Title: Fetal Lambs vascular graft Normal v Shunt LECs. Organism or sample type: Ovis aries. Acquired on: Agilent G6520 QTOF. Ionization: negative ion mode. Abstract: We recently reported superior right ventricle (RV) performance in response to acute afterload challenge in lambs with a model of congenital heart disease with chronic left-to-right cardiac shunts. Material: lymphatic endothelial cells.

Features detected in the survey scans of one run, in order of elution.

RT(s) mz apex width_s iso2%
1442 129.091 7.9e2 26 -
1442 163.002 7.8e2 12 -
1443 250.021 1.1e3 10 -
1443 134.974 8.2e2 19 -
1443 443.256 7.9e2 11 -
1444 552.817 1.4e3 124 -
1445 457.837 1.0e3 7 -
1446 265.035 1.3e3 8 -
1446 430.834 1.1e3 52 -
1446 422.843 9.7e2 5 -
1446 227.201 7.7e2 68 -
1447 257.921 1.1e3 10 -
1447 137.936 9.3e2 55 -
1448 282.249 1.3e3 11 -
1448 807.988 1.2e3 51 -
1448 168.962 9.2e2 5 -
1448 163.007 8.4e2 11 -
1448 98.953 8.3e2 10 -
1449 433.293 1.2e3 166 -
1449 413.847 8.8e2 15 -
1449 208.069 8.4e2 47 -
1450 176.930 1.5e3 86 -
1450 399.857 8.8e2 25 -
1451 442.859 9.4e2 93 -
1452 410.856 1.5e3 26 -
1452 517.848 1.1e3 170 -
1452 171.134 1.1e3 10 -
1452 866.004 9.7e2 71 -
1452 318.893 9.3e2 11 -
1452 264.037 8.4e2 6 -
1454 233.044 1.3e3 6 -
1454 499.844 8.6e2 11 -
1454 441.869 8.2e2 19 -
1454 166.024 7.7e2 62 -
1454 325.181 7.6e2 10 -
1455 579.814 1.2e3 53 -
1455 214.914 9.9e2 33 -
1456 807.998 1.1e3 6 -
1457 416.806 9.9e2 10 -
1457 254.953 9.0e2 10 -
1458 430.834 1.1e3 13 -
1458 205.014 1.0e3 28 -
1458 253.023 8.6e2 11 -
1458 250.023 8.1e2 12 -
1459 415.870 9.7e2 11 -
1459 161.003 9.2e2 43 -
1460 458.830 1.2e3 101 -
1460 490.799 9.1e2 13 -
1460 432.893 7.8e2 10 -
1461 462.900 8.6e2 55 -
1462 354.852 1.2e3 59 -
1462 533.813 1.0e3 32 -
1462 137.936 8.6e2 24 -
1462 477.835 8.3e2 29 -
1463 197.039 8.9e2 20 -
1463 198.961 8.3e2 23 -
1463 982.395 7.9e2 12 -
1464 220.926 1.1e3 17 -
1464 250.016 7.6e2 8 -
1465 420.858 7.8e2 19 -
1466 170.833 1.5e3 155 -
1466 519.843 8.8e2 7 -
1466 520.849 7.9e2 17 -
1467 372.867 1.0e3 30 -
1468 248.971 1.3e3 9 -
1468 406.868 9.7e2 14 -
1469 134.971 8.0e2 28 -
1469 291.986 7.6e2 23 -
1470 243.969 9.1e2 26 -
1470 519.851 8.4e2 13 -
1471 264.033 1.0e3 20 -
1471 984.993 8.0e2 51 -
1471 291.197 7.8e2 12 -
1472 500.849 1.6e3 56 -
1472 318.892 1.3e3 16 -
1472 445.185 8.7e2 10 -
1474 218.923 1.1e3 47 -
1475 172.830 1.1e3 197 -
1475 253.028 1.0e3 7 -
1475 520.842 8.1e2 25 -
1475 462.893 7.9e2 15 -
1475 458.901 7.8e2 11 -
1476 143.108 1.4e3 36 -
1476 168.962 1.0e3 14 -
1476 311.168 8.0e2 29 -
1477 233.924 1.6e3 120 -
1477 552.816 1.3e3 19 -
1477 168.836 9.6e2 18 -
1477 251.013 7.7e2 8 -
1478 460.899 9.3e2 24 -
1479 533.811 1.4e3 109 -
1479 443.257 1.0e3 41 -
1479 325.185 9.1e2 23 -
1479 305.224 8.5e2 12 -
1479 441.864 7.7e2 17 -
1480 638.781 1.0e3 65 -
1480 434.869 1.0e3 17 -
1480 413.848 9.4e2 8 -
1480 177.037 8.3e2 23 -
1481 312.898 1.1e3 8 -
